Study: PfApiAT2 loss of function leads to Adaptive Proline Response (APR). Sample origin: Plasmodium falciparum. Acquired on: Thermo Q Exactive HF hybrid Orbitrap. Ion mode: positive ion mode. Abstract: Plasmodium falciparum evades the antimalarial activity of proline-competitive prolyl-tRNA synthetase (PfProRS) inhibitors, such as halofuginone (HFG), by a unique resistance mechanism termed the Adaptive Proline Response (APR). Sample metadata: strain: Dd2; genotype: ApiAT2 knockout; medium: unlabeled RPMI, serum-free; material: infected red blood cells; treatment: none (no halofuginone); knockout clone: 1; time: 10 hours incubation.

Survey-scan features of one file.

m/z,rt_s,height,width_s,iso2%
276.101,560,5.0e5,6,-
213.075,560,4.3e5,6,-
219.082,560,2.7e5,4,-
179.090,560,2.6e5,5,-
158.092,560,8.5e5,4,-
324.058,560,2.6e5,6,-
104.107,561,1.2e6,2,-
175.113,561,7.7e5,4,-
159.149,561,2.8e5,5,-
123.055,561,1.9e6,3,-
102.128,561,1.1e6,3,-
258.181,561,3.3e5,4,-
70.065,561,3.1e5,1,-
175.108,562,4.1e5,5,-
214.079,563,3.6e5,18,-
123.056,563,3.0e6,2,-
243.182,563,3.9e5,4,-
664.115,563,3.1e6,8,7
132.102,563,2.9e6,4,-
200.128,563,9.5e5,4,-
147.076,563,3.6e5,6,-
686.096,563,2.8e5,7,-
145.099,564,4.2e5,5,-
166.084,564,2.4e6,4,-
203.150,564,1.4e6,5,-
309.178,564,1.0e6,4,-
182.058,564,8.5e5,4,-
70.065,565,5.7e5,2,-
260.196,565,3.3e5,5,-
511.761,565,2.5e5,5,-
115.087,565,2.5e6,2,-
332.561,566,1.1e6,7,-
114.092,566,4.0e5,270,-
251.096,566,3.8e5,4,-
274.187,566,4.3e5,4,-
89.107,566,1.6e6,1,-
187.218,567,2.7e5,2,-
110.071,567,2.3e6,4,-
163.133,567,2.1e6,31,-
70.065,567,1.4e6,3,-
102.128,567,1.3e6,15,-
124.087,567,1.0e6,10,-
186.213,567,5.5e5,10,-
155.079,567,5.0e5,3,-
490.250,567,3.4e5,6,-
148.042,567,3.1e5,3,-
470.239,567,2.5e5,2,-
86.096,567,1.3e6,2,-
103.123,568,1.1e6,2,-
186.214,568,5.0e5,10,-
214.080,568,4.0e5,21,-
163.133,569,1.8e6,5,-
130.086,569,1.1e6,2,-
227.113,570,1.8e6,5,-
186.230,570,4.4e5,7,-
103.123,571,2.6e6,3,-
186.213,571,4.2e5,7,-
110.072,571,2.2e6,2,-
214.080,571,4.2e5,6,-
145.133,571,7.2e5,2,-
84.081,572,7.6e5,2,-
103.123,572,1.9e6,2,-
129.102,572,6.2e5,2,-
163.144,572,3.6e5,4,-
173.060,572,2.6e5,4,-
73.084,572,3.0e6,5,3
146.165,572,2.3e6,11,-
178.058,572,3.1e6,8,-
110.071,572,2.5e6,8,-
417.197,572,1.6e6,7,-
73.084,573,2.8e6,2,-
125.986,573,1.8e6,2,-
191.076,573,3.8e5,4,-
145.133,573,1.2e6,4,-
255.145,573,9.8e5,3,-
194.032,573,8.6e5,7,-
231.065,573,3.3e5,5,-
233.160,573,3.0e5,10,-
84.081,573,1.7e6,2,-
215.089,573,3.0e5,19,-
169.094,574,2.1e6,4,-
350.218,574,3.1e5,4,-
418.201,574,2.9e5,7,-
123.056,574,3.1e6,7,-
148.116,574,2.7e6,4,-
163.133,574,1.9e6,4,-
84.081,574,1.6e6,1,-
129.102,574,1.2e6,1,-
331.147,575,2.3e6,5,-
347.121,575,1.0e6,5,-
83.060,575,5.0e5,111,-
70.065,575,4.4e5,2,-
204.134,575,3.6e5,3,-
148.110,575,3.4e5,4,-
125.986,575,2.0e6,3,-
310.168,575,6.2e5,6,-
226.116,575,4.6e5,3,-
246.181,576,2.4e6,4,-
186.213,576,4.7e5,10,-
268.163,576,3.5e5,3,-
286.175,576,2.9e5,2,-
118.065,576,7.3e5,10,-
144.102,577,2.3e6,1,-
163.133,577,1.7e6,1,-
251.054,577,9.1e5,5,-
235.080,578,2.8e6,5,-
186.218,578,8.3e5,1,-
146.165,578,1.5e6,3,-
214.079,578,3.8e5,12,-
319.072,579,4.5e5,14,-
464.261,579,4.0e5,4,-
406.169,579,4.0e5,8,-
239.106,579,1.2e6,4,-
116.071,579,1.1e6,14,-
124.087,579,8.7e5,13,-
203.139,580,6.7e5,5,-
123.056,580,1.6e6,2,-
125.986,580,1.5e6,2,-
248.160,580,3.3e5,3,-
163.133,581,2.1e6,5,-
298.150,582,4.9e5,4,-
163.133,583,2.0e6,3,-
123.056,583,1.3e6,3,-
141.066,583,3.3e5,6,-
186.213,584,4.6e5,8,-
214.079,584,3.9e5,22,-
216.096,584,2.6e5,12,-
272.106,584,3.6e5,5,-
239.106,584,1.8e6,6,-
261.087,584,3.6e5,1,-
294.088,584,2.5e5,4,-
123.056,586,1.3e6,6,-
124.087,586,7.8e5,5,-
234.144,586,5.4e5,7,-
186.213,586,4.7e5,10,-
186.214,586,4.0e5,5,-
227.113,586,2.6e5,3,-
118.086,587,2.9e6,6,-
118.065,587,7.4e5,25,-
186.230,587,4.8e5,21,-
104.107,587,8.7e5,24,-
142.026,587,6.0e5,19,-
187.218,587,2.6e5,3,-
124.087,589,7.8e5,10,-
187.218,589,2.5e5,2,-
215.088,589,2.6e5,2,-
156.076,590,1.2e6,10,-
123.055,590,1.1e6,3,-
186.229,591,4.7e5,7,-
118.086,592,2.1e6,5,-
161.128,593,6.2e5,4,-
267.118,593,4.8e5,5,-
266.109,593,7.3e5,4,-
408.130,594,5.2e5,16,-
251.628,594,4.0e5,4,-
204.134,594,8.7e5,5,-
186.214,594,4.3e5,3,-
156.149,594,3.3e5,5,-
157.133,594,3.6e5,3,-
133.059,594,2.6e5,4,-
123.069,595,2.7e5,5,-
187.218,595,2.7e5,6,-
163.133,596,2.4e6,25,-
262.139,596,1.1e6,7,-
219.133,596,9.7e5,4,-
107.070,596,4.9e5,120,-
376.255,596,4.1e5,6,-
175.163,596,3.8e5,8,-
89.060,596,2.5e5,56,-
189.173,596,3.4e5,7,-
72.081,597,1.7e6,2,-
124.087,598,7.9e5,2,-
72.081,598,1.9e6,2,-
262.644,598,1.4e6,4,-
239.139,598,8.8e5,6,-
186.213,598,4.9e5,11,-
524.282,598,2.8e5,4,-
337.678,599,5.9e5,5,-
124.087,599,6.7e5,2,-
449.623,599,2.5e5,5,-
118.086,600,2.1e6,5,-
284.165,600,2.7e5,4,-
72.081,600,1.9e6,4,-
275.207,601,9.0e5,4,-
277.158,601,3.5e5,5,-
171.149,601,1.2e6,9,-
362.758,601,5.5e5,4,-
212.121,601,4.1e5,5,-
102.128,601,1.1e6,10,-
187.218,601,2.6e5,2,-
200.176,602,5.1e5,9,-
246.181,602,2.5e5,4,-
517.261,602,3.6e5,5,-
259.134,602,3.4e5,5,-
118.086,603,2.4e6,11,-
131.162,603,5.8e5,59,-
186.213,603,5.4e5,9,-
72.081,604,1.9e6,1,-
146.165,604,2.1e6,28,-
75.100,605,5.8e5,5,-
446.260,606,3.2e5,4,-
286.104,606,2.6e5,4,-
223.634,606,1.1e6,4,-
124.087,606,8.1e5,16,-
144.982,606,7.3e5,66,-
186.214,606,4.7e5,12,-
72.081,607,1.8e6,6,-
215.088,607,2.9e5,2,-
244.111,608,5.1e5,5,-
118.065,608,6.7e5,3,-
89.107,608,4.0e5,16,-
272.171,608,4.0e5,4,-
136.589,608,3.3e5,4,-
75.100,609,5.1e5,2,-
327.681,609,3.3e5,5,-
464.633,611,2.7e5,5,-
324.212,611,6.2e5,12,-
72.081,611,1.6e6,3,-
118.065,611,6.9e5,2,-
75.100,611,4.8e5,1,-
257.197,611,3.3e5,7,-
161.128,612,3.9e5,5,-
464.299,612,3.0e5,5,-
125.987,612,1.3e6,2,-
118.087,613,2.0e6,2,-
430.229,613,4.0e5,4,-
215.618,614,1.5e6,4,-
125.986,614,1.4e6,3,-
102.128,614,1.1e6,24,-
186.213,614,4.5e5,6,-
309.228,614,8.0e5,5,-
362.758,614,3.9e5,4,-
147.076,615,2.8e5,38,-
72.081,615,1.2e6,3,-
253.129,615,6.6e5,5,-
163.133,616,1.9e6,14,-
198.185,617,2.5e6,496,-
125.986,617,1.2e6,3,-
118.065,617,7.0e5,18,-
116.071,617,5.2e5,24,-
186.213,617,4.6e5,9,-
158.154,617,3.6e5,71,-
130.086,617,3.4e5,4,-
122.587,617,1.3e6,4,-
266.147,618,5.3e5,3,-
72.081,618,1.2e6,2,-
147.113,618,3.7e5,5,-
124.087,618,6.1e5,3,-
293.233,618,2.8e5,5,-
240.631,619,3.1e5,5,-
118.086,620,2.0e6,3,-
146.165,621,2.4e6,3,-
384.771,621,7.8e5,4,-
124.087,621,6.6e5,2,-
256.850,621,3.7e5,2,-
220.634,621,3.6e5,4,-
260.171,621,2.7e5,5,-
355.154,621,1.4e6,6,-
72.081,621,1.1e6,2,-
162.112,622,3.3e5,5,-
146.165,622,2.6e6,1,-
186.214,622,4.4e5,3,-
83.060,622,3.8e5,52,-
188.115,623,1.4e6,5,-
186.213,623,5.5e5,9,-
214.079,623,4.1e5,55,-
250.093,623,4.0e5,7,-
375.223,623,3.9e5,5,-
118.086,624,2.1e6,3,-
125.986,624,1.2e6,3,-
124.087,624,6.3e5,3,-
156.149,624,5.7e5,6,-
478.974,624,3.2e5,6,-
320.078,624,4.1e5,7,-
72.081,624,1.0e6,3,-
125.986,625,1.1e6,1,-
163.133,626,1.9e6,2,-
124.087,626,6.4e5,3,-
118.086,626,2.0e6,2,-
186.214,626,4.8e5,6,-
187.218,627,2.6e5,4,-
163.133,627,1.9e6,7,-
72.081,627,9.1e5,3,-
84.960,627,5.4e5,14,-
146.165,627,3.0e6,5,-
175.144,627,2.1e6,4,-
102.128,628,9.5e5,6,-
125.986,628,1.2e6,4,-
186.213,628,5.0e5,9,-
351.205,629,1.0e6,4,-
75.100,629,5.7e5,10,-
118.086,629,2.0e6,3,-
124.087,629,6.1e5,3,-
252.144,629,4.4e5,5,-
141.958,629,4.4e5,105,-
215.088,629,2.8e5,6,-
72.081,630,8.5e5,3,-
220.105,630,1.5e6,5,-
236.079,630,1.3e6,5,-
257.172,630,4.4e5,5,-
154.134,630,1.6e6,2,-
113.107,631,9.6e5,2,-
125.986,632,1.1e6,3,-
75.100,632,4.5e5,1,-
118.086,632,1.8e6,10,-
124.087,632,6.3e5,3,-
278.207,632,3.1e5,5,-
104.107,634,8.7e5,4,-
163.133,634,1.8e6,4,-
384.771,634,9.0e5,5,-
124.087,634,6.1e5,4,-
493.650,634,4.1e5,6,-
256.850,634,3.4e5,3,-
72.081,635,1.2e6,3,-
186.230,635,4.9e5,48,-
112.112,635,1.0e6,2,-
104.107,635,1.5e6,2,-
72.081,636,2.0e6,1,-
112.112,636,1.7e6,1,-
104.107,636,2.0e6,2,-
187.218,636,2.5e5,7,-
284.171,637,3.7e5,5,-
280.091,637,2.8e6,5,-
113.107,637,1.5e6,1,-
247.212,637,1.3e6,6,-
186.213,638,4.5e5,16,-
214.080,638,4.1e5,15,-
163.132,638,1.9e6,2,-
233.197,639,3.3e5,5,-
130.142,640,3.1e6,3,-
148.171,640,1.2e6,6,-
186.230,640,3.7e5,6,-
248.090,640,2.9e5,7,-
203.223,640,2.1e6,7,-
230.117,640,6.1e5,7,-
168.147,641,2.5e6,8,-
75.092,641,1.9e6,2,-
215.088,641,3.3e5,6,-
84.081,641,6.2e5,9,-
75.092,642,1.9e6,6,-
130.142,642,3.0e6,3,-
70.065,642,2.5e5,5,-
130.142,644,2.3e6,1,-
148.172,644,8.7e5,1,-
185.116,644,4.9e5,7,-
148.165,644,4.0e5,8,-
214.079,644,3.5e5,4,-
347.228,644,3.6e5,5,-
73.084,644,3.4e5,2,-
249.184,644,3.3e5,6,-
186.230,645,3.9e5,4,-
203.186,645,5.5e5,7,-
160.180,646,1.4e6,9,-
187.218,647,2.9e5,6,-
186.230,648,4.3e5,5,-
73.084,648,2.7e5,6,-
146.159,648,1.6e6,11,-
289.158,648,1.4e6,5,-
186.213,648,5.0e5,7,-
508.325,648,4.0e5,3,-
123.056,648,3.9e5,15,-
619.018,649,1.2e6,3,-
464.766,649,3.5e5,3,-
464.515,649,3.2e5,5,-
215.088,649,2.5e5,2,-
70.065,649,2.5e5,5,-
118.086,649,1.3e6,6,-
102.128,649,1.1e6,27,-
186.213,650,4.2e5,5,-
384.771,650,3.5e5,4,-
214.079,651,3.9e5,14,-
163.133,651,2.1e6,12,-
118.086,651,1.5e6,1,-
186.229,651,4.4e5,6,-
186.213,653,4.5e5,4,-
130.142,654,1.1e6,1,-
236.168,654,7.4e5,4,-
75.100,655,5.5e5,25,-
107.070,655,4.4e5,71,-
125.986,655,1.6e6,53,-
186.213,655,5.2e5,5,-
186.230,655,4.7e5,6,-
187.218,655,3.1e5,3,-
124.087,655,6.3e5,34,-
196.169,656,1.6e6,494,-
118.086,656,1.4e6,2,-
118.086,657,1.4e6,2,-
186.213,657,4.5e5,6,-
215.089,657,3.3e5,13,-
118.065,657,7.9e5,89,-
186.230,657,5.4e5,5,-
328.707,657,2.8e5,3,-
148.173,657,2.8e5,2,-
118.086,658,1.3e6,1,-
72.081,659,2.9e6,1,-
112.112,659,2.5e6,2,-
118.086,659,1.4e6,2,-
293.189,660,2.0e6,5,-
72.081,660,2.9e6,5,-
123.594,660,1.3e6,2,-
